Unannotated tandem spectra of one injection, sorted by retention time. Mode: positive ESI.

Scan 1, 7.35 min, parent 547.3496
#m/z (Th)	intensity
131.0744	17
175.1366	30
184.0776	21
341.3098	19
487.2870	40
511.3388	48
511.8403	20
518.3467	36
523.3302	45
547.3476	1000

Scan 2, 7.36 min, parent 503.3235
#m/z (Th)	intensity
131.0760	75
467.3111	363
467.8164	209
468.3153	88
501.3547	115
503.3212	1000

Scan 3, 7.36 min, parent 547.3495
#m/z (Th)	intensity
99.0886	22
117.0978	26
184.0790	43
375.2052	25
505.3217	36
511.3487	44
511.8312	34
518.3458	28
518.8486	26
547.3494	1000

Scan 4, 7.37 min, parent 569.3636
#m/z (Th)	intensity
103.0439	35
142.9439	26
533.3527	28
533.8563	19
535.3119	23
540.3547	26
569.3631	1000

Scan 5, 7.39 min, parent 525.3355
#m/z (Th)	intensity
104.1114	108
125.0039	38
142.9405	37
184.0780	512
341.3079	50
455.3347	40
489.3272	34
489.8313	47
505.2932	44
525.3334	1000

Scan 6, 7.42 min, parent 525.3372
#m/z (Th)	intensity
104.1119	72
184.0767	225
341.3137	45
455.3354	28
489.3194	40
496.3407	38
496.8347	32
525.3336	1000

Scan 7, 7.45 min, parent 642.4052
#m/z (Th)	intensity
117.0970	41
131.0753	128
165.0950	195
279.2313	39
469.3679	304
470.3692	85
606.4022	192
606.8984	162
607.3916	67
642.4109	1000

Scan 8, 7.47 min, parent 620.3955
#m/z (Th)	intensity
131.0751	104
233.1804	30
259.1440	27
371.2077	43
540.0088	41
584.3873	181
584.8838	160
585.3873	26
617.3698	38
620.3953	1000

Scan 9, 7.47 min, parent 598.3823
#m/z (Th)	intensity
103.0799	31
117.0959	35
131.0739	66
389.2486	22
562.3742	136
562.8752	50
563.3797	37
598.3817	1000

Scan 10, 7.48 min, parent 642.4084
#m/z (Th)	intensity
117.0986	38
131.0758	56
165.0949	143
175.1412	46
469.3657	142
470.3666	50
606.3911	81
606.8985	63
607.4023	35
642.4089	1000

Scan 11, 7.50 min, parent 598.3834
#m/z (Th)	intensity
117.0952	29
123.0495	20
131.0747	77
175.1374	25
457.3533	18
562.3672	87
562.8718	57
569.3823	20
570.3792	16
598.3831	1000

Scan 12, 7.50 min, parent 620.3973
#m/z (Th)	intensity
117.0945	36
131.0750	38
175.1384	30
405.2153	21
539.9983	27
584.3842	67
584.8775	40
591.3925	31
617.4121	18
620.3947	1000

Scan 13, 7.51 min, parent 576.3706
#m/z (Th)	intensity
117.0950	22
131.0750	71
175.1360	29
233.1809	27
540.3561	113
540.8641	68
541.3588	22
576.3697	1000

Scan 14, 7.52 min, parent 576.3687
#m/z (Th)	intensity
103.0453	23
117.0942	17
131.0756	23
175.1393	32
233.1772	32
375.1993	16
540.3593	47
547.3738	26
573.3586	19
576.3697	1000

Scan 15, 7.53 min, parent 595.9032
#m/z (Th)	intensity
87.0487	427
99.0845	444
103.0447	561
117.0949	474
313.1969	466
361.1939	457
562.3729	965
562.8711	896
569.3793	1000
569.8851	582

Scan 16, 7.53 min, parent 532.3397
#m/z (Th)	intensity
131.0745	62
496.3344	543
496.8374	272
497.3337	92
532.3436	1000

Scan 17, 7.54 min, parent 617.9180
#m/z (Th)	intensity
87.0506	855
117.0931	985
131.0778	870
175.1379	717
233.1815	898
540.0137	1000
584.3770	957
591.3967	855
591.9022	565
614.4048	964

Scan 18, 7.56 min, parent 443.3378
#m/z (Th)	intensity
109.1043	69
119.0908	103
133.1043	95
135.1216	77
165.0945	98
175.1522	63
189.1678	59
217.1988	57
229.1991	51
443.3367	1000

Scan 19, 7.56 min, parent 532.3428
#m/z (Th)	intensity
131.0719	33
259.1429	31
495.3099	33
496.3304	515
496.8349	239
497.3342	149
532.3436	1000

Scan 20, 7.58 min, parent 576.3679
#m/z (Th)	intensity
115.0811	14
117.0963	32
175.1362	26
375.2020	23
433.2433	24
491.2848	29
540.8527	18
547.3681	16
547.8637	19
576.3687	1000

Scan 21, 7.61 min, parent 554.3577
#m/z (Th)	intensity
131.0762	36
175.1366	34
525.3479	84
554.3564	1000

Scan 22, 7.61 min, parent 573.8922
#m/z (Th)	intensity
117.0939	785
375.2058	1000
547.3730	980
570.3839	814

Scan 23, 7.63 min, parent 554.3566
#m/z (Th)	intensity
117.0957	23
389.2295	20
447.2531	25
525.3531	55
525.8627	31
554.3562	1000

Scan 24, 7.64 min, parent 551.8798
#m/z (Th)	intensity
117.0976	1000
371.2428	583
389.2215	519
447.2639	667
505.2986	769
525.3500	667
525.8595	756

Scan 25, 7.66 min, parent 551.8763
#m/z (Th)	intensity
117.0588	715
117.0947	1000
175.1389	549
331.1740	792
389.2489	632
447.2599	583
505.2851	646
518.3488	792
525.3602	910
525.8542	694

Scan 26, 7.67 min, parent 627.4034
#m/z (Th)	intensity
117.0951	47
131.0755	87
591.3904	238
591.8901	114
592.3998	65
627.4048	1000

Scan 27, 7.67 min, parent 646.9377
#m/z (Th)	intensity
117.0958	540
131.0762	1000
193.1206	394
469.3589	374
613.4078	938
613.9138	859
614.4126	353
643.4175	498
643.9099	398
645.3912	701

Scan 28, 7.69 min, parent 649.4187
#m/z (Th)	intensity
117.0965	48
131.0749	89
175.1373	41
233.1789	27
613.4042	125
613.9112	76
647.4377	49
649.4144	1000

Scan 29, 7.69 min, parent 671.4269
#m/z (Th)	intensity
89.0663	25
103.0469	26
131.0745	26
133.0921	27
175.1383	29
333.1580	35
565.3196	28
635.4171	60
635.9234	35
671.4285	1000

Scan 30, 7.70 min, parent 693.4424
#m/z (Th)	intensity
103.0455	28
117.0961	64
131.0771	34
175.1362	69
233.1834	30
657.4063	43
658.4323	28
690.4512	55
691.4603	39
693.4409	1000

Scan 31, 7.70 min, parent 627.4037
#m/z (Th)	intensity
117.0970	32
131.0750	32
218.0361	25
591.3871	67
591.8992	81
592.3849	24
598.4097	22
598.9176	22
627.4017	1000

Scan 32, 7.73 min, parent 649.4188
#m/z (Th)	intensity
117.0961	43
131.0723	20
175.1382	25
347.1724	27
613.4077	17
613.9045	21
620.4235	28
620.9075	16
637.3826	17
649.4153	1000

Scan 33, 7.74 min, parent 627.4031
#m/z (Th)	intensity
117.0947	19
131.0740	15
175.1394	36
477.2678	14
591.3975	17
591.8981	13
593.3469	13
598.3955	19
599.4084	15
627.4033	1000

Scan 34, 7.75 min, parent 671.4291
#m/z (Th)	intensity
117.0972	32
175.1347	41
233.1815	32
235.1217	28
348.2909	45
389.2541	30
475.7936	32
642.4241	29
669.3894	45
671.4300	1000

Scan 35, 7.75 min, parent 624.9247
#m/z (Th)	intensity
117.0956	261
175.1365	158
233.1754	152
361.1833	126
591.3971	145
598.4022	137
598.8975	131
621.4186	120
622.0312	1000
623.0342	240

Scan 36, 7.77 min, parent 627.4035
#m/z (Th)	intensity
99.0845	16
103.0438	20
117.0959	53
361.1826	14
419.2250	31
477.2689	17
535.3128	16
598.4042	20
598.9045	15
627.4024	1000

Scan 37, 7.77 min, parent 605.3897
#m/z (Th)	intensity
117.0949	22
165.0955	70
175.1379	24
375.1982	23
389.2538	14
431.3906	17
491.2869	22
569.3863	16
576.3864	23
605.3900	1000

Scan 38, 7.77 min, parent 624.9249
#m/z (Th)	intensity
103.0447	194
117.0953	227
175.1363	289
389.2589	147
419.2236	155
477.2745	192
593.3529	168
621.4115	252
622.0305	1000
623.0353	216

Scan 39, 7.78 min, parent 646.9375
#m/z (Th)	intensity
117.0959	1000
131.0736	204
157.1257	225
389.2573	228
471.3833	690
472.3894	349
613.3940	360
620.9162	283
643.4323	659
643.9347	259

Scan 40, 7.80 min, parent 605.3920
#m/z (Th)	intensity
103.0445	17
117.0946	30
165.0946	58
175.1379	23
433.2491	24
547.6954	18
549.3245	21
576.3892	21
577.3892	19
605.3906	1000

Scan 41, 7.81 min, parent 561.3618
#m/z (Th)	intensity
525.3569	399
525.8605	275
526.3632	120
558.6935	58
559.3196	61
561.3630	1000

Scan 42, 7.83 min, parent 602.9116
#m/z (Th)	intensity
165.0944	503
375.2032	578
543.0148	509
576.8812	491
599.3998	1000
600.4075	584

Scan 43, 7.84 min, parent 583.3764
#m/z (Th)	intensity
117.0946	21
175.1378	25
313.2068	28
487.3214	19
547.8649	19
554.3748	34
554.8747	24
583.3773	1000

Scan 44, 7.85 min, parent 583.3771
#m/z (Th)	intensity
117.0637	27
117.0952	44
175.1362	35
331.1732	33
389.2139	32
447.2591	29
554.3674	50
554.8729	28
555.3829	27
583.3764	1000

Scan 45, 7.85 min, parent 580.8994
#m/z (Th)	intensity
117.0957	376
175.1359	566
233.1781	467
389.2542	442
447.2806	376
505.3246	372
547.3699	413
554.3746	1000
554.8779	318

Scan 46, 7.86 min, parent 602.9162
#m/z (Th)	intensity
103.0431	628
543.0223	661
547.3676	984
599.4048	1000

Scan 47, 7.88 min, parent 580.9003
#m/z (Th)	intensity
117.0960	339
233.1817	241
389.2244	217
554.3718	1000
554.8802	507

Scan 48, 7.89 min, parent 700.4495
#m/z (Th)	intensity
117.0966	53
131.0764	48
157.1298	28
175.1405	55
233.1808	34
664.9391	27
700.4521	1000

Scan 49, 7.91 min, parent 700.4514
#m/z (Th)	intensity
103.0440	28
117.0970	75
131.0736	25
157.1082	28
175.1360	47
186.1282	44
313.2025	24
389.2600	20
681.4068	40
700.4517	1000

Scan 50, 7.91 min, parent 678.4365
#m/z (Th)	intensity
103.0418	22
108.0945	41
117.0933	48
175.1364	33
233.1816	25
389.2597	31
642.4280	44
649.9298	22
675.4221	25
678.4361	1000

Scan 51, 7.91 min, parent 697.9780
#m/z (Th)	intensity
115.0809	403
117.0966	840
157.1272	449
175.1369	460
233.1793	859
333.1526	509
391.2012	479
681.4117	639
694.4638	1000
694.9647	380

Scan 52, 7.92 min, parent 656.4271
#m/z (Th)	intensity
117.0968	35
186.1280	24
620.4131	34
656.4247	1000

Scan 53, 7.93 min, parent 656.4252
#m/z (Th)	intensity
99.0867	19
117.0974	46
175.1380	37
419.2349	19
477.2695	21
593.3615	22
621.4190	22
627.4193	23
651.3918	17
656.4244	1000

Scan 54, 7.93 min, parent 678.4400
#m/z (Th)	intensity
103.0451	40
108.0934	22
117.0963	31
131.0759	27
175.1357	25
389.2534	22
447.2921	27
463.2526	27
649.4355	20
678.4359	1000

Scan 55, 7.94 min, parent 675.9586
#m/z (Th)	intensity
89.0672	374
117.0963	1000
131.0753	357
175.1379	545
233.1754	391
405.2135	417
637.3683	603
649.4354	758
649.9487	340
672.4505	461

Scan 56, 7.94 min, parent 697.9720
#m/z (Th)	intensity
117.0956	402
131.0713	186
158.0792	192
175.1375	338
186.1319	229
233.1798	199
235.1172	201
694.4617	1000
694.9700	404
695.4635	205

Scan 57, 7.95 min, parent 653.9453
#m/z (Th)	intensity
117.0964	1000
131.0770	589
157.1093	450
175.1371	989
419.2275	550
535.3216	354
593.3447	364
627.4203	364
627.9117	425
627.9628	364

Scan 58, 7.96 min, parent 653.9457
#m/z (Th)	intensity
103.0436	334
117.0961	1000
175.1374	419
205.1109	219
233.1785	222
419.2251	264
535.3083	266
593.3564	230
627.4308	407
651.3948	291

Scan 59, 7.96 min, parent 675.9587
#m/z (Th)	intensity
103.0439	598
108.0919	496
117.0960	695
175.1385	1000
233.1769	732
405.2177	394
406.2170	386
649.4338	650
672.4470	792
672.9313	626

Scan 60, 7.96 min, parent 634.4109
#m/z (Th)	intensity
115.0810	16
117.0965	40
175.1373	20
233.1778	21
375.2083	15
433.2402	29
549.3347	19
605.4089	18
605.9084	15
634.4108	1000

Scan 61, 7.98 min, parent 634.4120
#m/z (Th)	intensity
103.0466	14
117.0964	62
157.1276	18
175.1367	30
317.1555	19
375.2050	18
433.2424	19
605.3999	25
607.3660	16
634.4105	1000

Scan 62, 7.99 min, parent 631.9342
#m/z (Th)	intensity
103.0425	589
115.0797	332
117.0968	1000
175.1390	741
313.2027	241
375.2069	280
389.2570	292
433.2439	285
607.3593	245
628.4205	367

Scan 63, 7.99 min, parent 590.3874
#m/z (Th)	intensity
343.1670	56
389.2518	71
447.2974	104
554.3750	515
554.8799	269
555.3707	92
590.3834	1000

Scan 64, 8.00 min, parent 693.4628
#m/z (Th)	intensity
117.0979	76
131.0750	78
175.1330	82
656.4247	49
690.4365	160
691.4553	237
693.4632	1000

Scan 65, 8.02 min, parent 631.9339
#m/z (Th)	intensity
103.0437	941
117.0959	1000
175.1358	527
375.2039	683
433.2439	775
491.2845	571
549.3311	532
605.4106	664
605.9189	595
628.4230	917

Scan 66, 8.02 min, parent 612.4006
#m/z (Th)	intensity
175.1359	57
279.2336	40
612.3993	1000

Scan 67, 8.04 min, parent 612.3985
#m/z (Th)	intensity
117.0965	40
175.1373	32
233.1749	32
279.2319	24
313.2020	27
505.2968	37
576.3781	26
583.3858	37
583.8973	28
612.3968	1000

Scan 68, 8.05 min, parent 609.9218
#m/z (Th)	intensity
108.0912	604
117.0957	937
175.1375	812
233.1823	478
505.3002	522
583.3862	1000
583.9004	660

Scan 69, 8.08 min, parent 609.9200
#m/z (Th)	intensity
117.0969	455
325.2122	539
326.2173	267
389.2252	292
447.2579	348
447.2979	231
583.3913	1000
583.8825	271
606.4093	224
607.3777	256

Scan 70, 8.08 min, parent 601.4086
#m/z (Th)	intensity
117.0966	33
319.1987	194
325.2155	199
337.2085	1000
338.2119	157
355.2145	100
389.2196	51
447.2589	43
505.2996	42
599.4340	37

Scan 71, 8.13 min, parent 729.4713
#m/z (Th)	intensity
117.0945	58
157.1260	21
175.1369	57
186.1293	29
233.1800	22
313.2025	25
447.2940	27
507.2801	28
565.3209	21
729.4724	1000

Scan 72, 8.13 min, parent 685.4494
#m/z (Th)	intensity
87.0479	17
103.0434	30
117.0958	53
233.1790	21
331.2122	22
389.2534	17
447.2983	20
535.3016	18
651.4022	29
685.4467	1000

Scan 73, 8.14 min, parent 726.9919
#m/z (Th)	intensity
103.0442	336
117.0956	919
175.1346	434
233.1803	281
313.2076	250
391.1951	306
507.2803	446
722.9897	518
723.4857	1000
723.9870	471

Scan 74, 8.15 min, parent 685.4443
#m/z (Th)	intensity
117.0955	74
157.1068	21
157.1303	22
175.1394	28
389.2547	25
419.2239	26
447.2969	21
477.2718	21
651.3871	23
685.4456	1000

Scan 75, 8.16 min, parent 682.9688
#m/z (Th)	intensity
117.0959	1000
157.1279	305
175.1361	798
186.1293	360
233.1796	440
313.2015	323
593.3621	295
651.4028	281
656.9546	262
679.4709	299

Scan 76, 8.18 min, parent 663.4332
#m/z (Th)	intensity
99.0871	21
108.0911	21
117.0964	53
433.2458	23
447.3065	18
491.2768	18
549.3273	22
634.4351	19
661.4540	25
663.4316	1000

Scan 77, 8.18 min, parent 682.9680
#m/z (Th)	intensity
99.0871	274
103.0445	457
117.0960	810
175.1368	1000
233.1787	314
419.2247	457
593.3591	500
651.3926	326
679.4530	567
679.9628	283

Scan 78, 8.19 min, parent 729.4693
#m/z (Th)	intensity
59.0580	52
117.0956	98
131.0727	65
158.0792	66
175.1389	87
186.1230	63
391.1932	57
447.3019	69
449.2359	57
729.4714	1000

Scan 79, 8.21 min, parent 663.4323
#m/z (Th)	intensity
117.0941	25
175.1378	44
233.1805	18
375.2063	16
389.2374	16
491.2854	26
549.3298	19
607.3605	20
634.9268	19
663.4321	1000

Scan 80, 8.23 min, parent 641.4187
#m/z (Th)	intensity
87.0493	41
99.0861	35
117.0951	62
175.1362	47
233.1775	54
313.2024	41
581.7185	46
612.4255	43
612.9139	39
641.4177	1000

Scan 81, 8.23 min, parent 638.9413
#m/z (Th)	intensity
99.0872	715
117.0964	802
175.1348	939
233.1728	983
389.2532	698
581.2395	845
635.4099	1000

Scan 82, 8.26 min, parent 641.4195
#m/z (Th)	intensity
87.0491	23
117.0594	27
117.0965	32
175.1357	40
331.1764	22
389.2127	25
447.2546	23
612.4129	53
612.9127	39
641.4205	1000

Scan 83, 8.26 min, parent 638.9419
#m/z (Th)	intensity
117.0962	917
157.1250	438
175.1373	837
313.2004	384
505.3031	453
525.1812	500
581.2383	1000
612.4094	638
635.4147	536
637.3184	424

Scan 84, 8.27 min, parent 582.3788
#m/z (Th)	intensity
117.0940	95
175.1376	102
389.2546	96
505.3329	96
580.3464	86
582.3781	1000

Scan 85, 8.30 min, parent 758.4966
#m/z (Th)	intensity
115.0796	33
117.0967	106
175.1368	52
186.1296	26
389.2525	54
447.2948	35
563.3787	26
565.3160	25
740.4459	32
758.4932	1000

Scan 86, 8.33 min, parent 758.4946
#m/z (Th)	intensity
99.0858	28
103.0432	40
115.0820	32
117.0958	68
175.1369	79
186.1279	40
233.1775	28
313.2005	41
389.2535	28
758.4927	1000

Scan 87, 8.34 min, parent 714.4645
#m/z (Th)	intensity
117.0966	49
157.1083	23
157.1285	25
175.1358	40
233.1781	23
389.2567	32
419.2266	36
447.2964	25
709.4378	29
714.4664	1000

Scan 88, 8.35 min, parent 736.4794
#m/z (Th)	intensity
117.0964	45
157.1101	23
175.1371	35
233.1785	30
313.1979	22
389.2543	32
447.2961	28
521.2963	22
637.3818	26
736.4800	1000

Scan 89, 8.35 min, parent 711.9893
#m/z (Th)	intensity
103.0450	472
117.0956	1000
157.1069	467
157.1284	538
175.1393	960
233.1790	387
389.2526	517
419.2283	422
447.3000	408
651.3888	413

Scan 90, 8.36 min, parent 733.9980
#m/z (Th)	intensity
99.0851	380
103.0453	394
117.0963	1000
175.1378	854
215.1493	377
405.2113	331
447.2951	421
579.3354	412
730.4796	623
730.9918	581

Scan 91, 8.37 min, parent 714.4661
#m/z (Th)	intensity
117.0954	53
157.1257	23
175.1358	27
389.2487	30
419.2283	36
447.2980	24
535.3126	22
593.3497	27
651.3813	28
714.4656	1000

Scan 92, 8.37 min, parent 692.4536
#m/z (Th)	intensity
115.0803	29
117.0964	75
175.1358	40
233.1824	33
375.2019	32
389.2544	27
447.2922	25
549.3304	27
607.3682	27
692.4534	1000

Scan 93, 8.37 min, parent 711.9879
#m/z (Th)	intensity
103.0427	387
117.0959	1000
175.1389	592
361.1880	424
389.2530	426
419.2254	455
593.3603	566
651.3901	484
708.4730	682
709.4474	492

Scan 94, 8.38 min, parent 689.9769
#m/z (Th)	intensity
103.0445	406
117.0949	1000
157.1252	503
175.1379	668
186.1265	391
233.1783	411
389.2506	406
433.2424	415
447.3002	382
549.3207	411

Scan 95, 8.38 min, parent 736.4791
#m/z (Th)	intensity
103.0443	50
117.0962	83
175.1364	84
186.1315	30
233.1756	33
313.2054	39
389.2571	30
447.2973	61
695.4153	47
736.4812	1000

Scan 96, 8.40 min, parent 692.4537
#m/z (Th)	intensity
99.0873	26
117.0949	51
157.1269	26
175.1356	35
186.1297	28
433.2374	22
491.2868	23
549.3256	27
665.4105	23
692.4535	1000

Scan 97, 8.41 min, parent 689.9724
#m/z (Th)	intensity
117.0963	1000
157.1265	540
175.1365	773
186.1299	415
375.2036	514
433.2433	584
447.2959	501
491.2848	553
607.3655	428
665.4060	492

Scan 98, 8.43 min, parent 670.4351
#m/z (Th)	intensity
87.0501	30
117.0970	37
175.1356	45
233.1763	50
389.2626	25
447.2605	33
448.2620	27
505.3330	28
641.4382	36
670.4409	1000

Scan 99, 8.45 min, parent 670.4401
#m/z (Th)	intensity
87.0501	28
117.0959	69
175.1369	53
233.1789	25
331.2128	25
389.2548	40
447.2645	34
505.3021	42
563.3418	29
670.4399	1000

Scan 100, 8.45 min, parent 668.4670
#m/z (Th)	intensity
117.0593	617
117.0964	916
175.1384	552
389.2499	359
447.2934	416
505.3044	429
641.4398	370
664.7523	576
665.1089	690
665.4312	1000

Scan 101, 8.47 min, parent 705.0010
#m/z (Th)	intensity
87.0490	408
115.0815	471
117.0946	1000
131.0768	435
157.1267	749
389.2476	482
505.2998	550
579.3691	576
670.4304	869
703.4383	822

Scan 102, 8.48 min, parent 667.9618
#m/z (Th)	intensity
117.0969	375
175.1357	328
186.1257	192
389.2187	255
389.2507	176
664.4533	235
664.7699	600
665.1000	1000
665.4365	530
665.7682	318

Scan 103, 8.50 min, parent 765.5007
#m/z (Th)	intensity
117.0958	77
157.1070	26
157.1268	26
175.1371	63
233.1778	32
389.2548	50
447.2972	40
637.3724	30
753.4546	29
765.4996	1000

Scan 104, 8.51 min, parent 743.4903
#m/z (Th)	intensity
115.0815	48
117.0964	92
157.1096	34
175.1388	76
186.1316	45
233.1792	46
447.2947	39
651.3900	37
709.4378	47
743.4870	1000

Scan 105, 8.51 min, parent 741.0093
#m/z (Th)	intensity
87.0475	503
117.0961	838
157.1081	444
175.1362	1000
233.1769	646
389.2510	475
447.2952	581
737.4823	426
737.7968	426
738.5029	435

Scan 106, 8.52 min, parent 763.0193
#m/z (Th)	intensity
117.0949	1000
157.1270	631
175.1365	934
186.1271	634
233.1786	386
447.2979	643
505.3370	375
579.3347	391
695.4191	497
759.5095	433

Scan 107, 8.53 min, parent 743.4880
#m/z (Th)	intensity
99.0858	26
117.0956	84
157.1272	28
175.1371	45
186.1294	30
389.2528	28
447.2928	23
593.3513	22
709.4388	34
743.4874	1000

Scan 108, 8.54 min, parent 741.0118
#m/z (Th)	intensity
99.0859	306
103.0441	358
117.0963	1000
157.1098	385
157.1263	479
175.1363	607
233.1779	393
389.2523	342
447.2895	378
737.4987	434

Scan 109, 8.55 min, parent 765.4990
#m/z (Th)	intensity
117.0956	116
157.1108	47
157.1256	52
175.1364	84
186.1269	51
389.2558	57
447.2923	65
505.3305	49
753.4645	48
765.5014	1000

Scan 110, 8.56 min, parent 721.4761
#m/z (Th)	intensity
103.0435	57
117.0963	81
175.1373	48
233.1781	31
375.1985	27
433.2408	32
491.2859	37
607.3663	29
665.4085	27
721.4731	1000

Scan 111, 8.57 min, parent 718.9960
#m/z (Th)	intensity
99.0848	443
117.0959	991
157.1259	489
175.1393	1000
233.1799	414
375.2010	384
389.2526	350
491.2846	432
549.3307	459
665.4104	393

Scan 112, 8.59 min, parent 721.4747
#m/z (Th)	intensity
115.0802	37
117.0968	76
157.1092	29
175.1359	53
389.2458	39
433.2413	38
447.2935	29
491.2787	36
607.3690	42
721.4737	1000

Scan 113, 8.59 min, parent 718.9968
#m/z (Th)	intensity
87.0500	303
103.0432	379
117.0963	1000
157.1271	357
175.1367	978
186.1261	357
233.1761	532
389.2503	469
665.4159	364
715.4874	568

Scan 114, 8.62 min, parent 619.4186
#m/z (Th)	intensity
117.0966	606
133.0909	376
157.1259	397
175.1374	1000
233.1777	422
447.2946	645
487.3180	376
505.3358	411
539.3065	390
597.3505	739

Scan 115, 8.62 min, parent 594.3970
#m/z (Th)	intensity
117.0971	126
175.1365	90
233.1785	87
389.2541	122
447.2923	160
591.3841	912
591.7216	1000
592.0530	445
592.3794	192
592.7119	91

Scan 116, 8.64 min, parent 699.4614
#m/z (Th)	intensity
117.0602	34
117.0955	36
186.1279	27
233.1799	37
389.2188	37
447.2589	31
505.3022	36
670.4557	28
696.4606	27
699.4609	1000

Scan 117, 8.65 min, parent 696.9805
#m/z (Th)	intensity
99.0879	583
117.0592	493
117.0954	1000
133.0908	643
157.1238	500
175.1337	861
389.2492	569
447.2618	524
447.2944	747
621.3841	625

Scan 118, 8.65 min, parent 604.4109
#m/z (Th)	intensity
117.0965	1000
175.1383	748
313.1961	448
389.2509	516
447.2976	612
505.3400	573
553.3171	459
563.3743	630
601.0492	463
604.4116	459

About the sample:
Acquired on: impact
Run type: pooled QC
Method: LC-MS C18 positive ESI, maXis Impact
Repository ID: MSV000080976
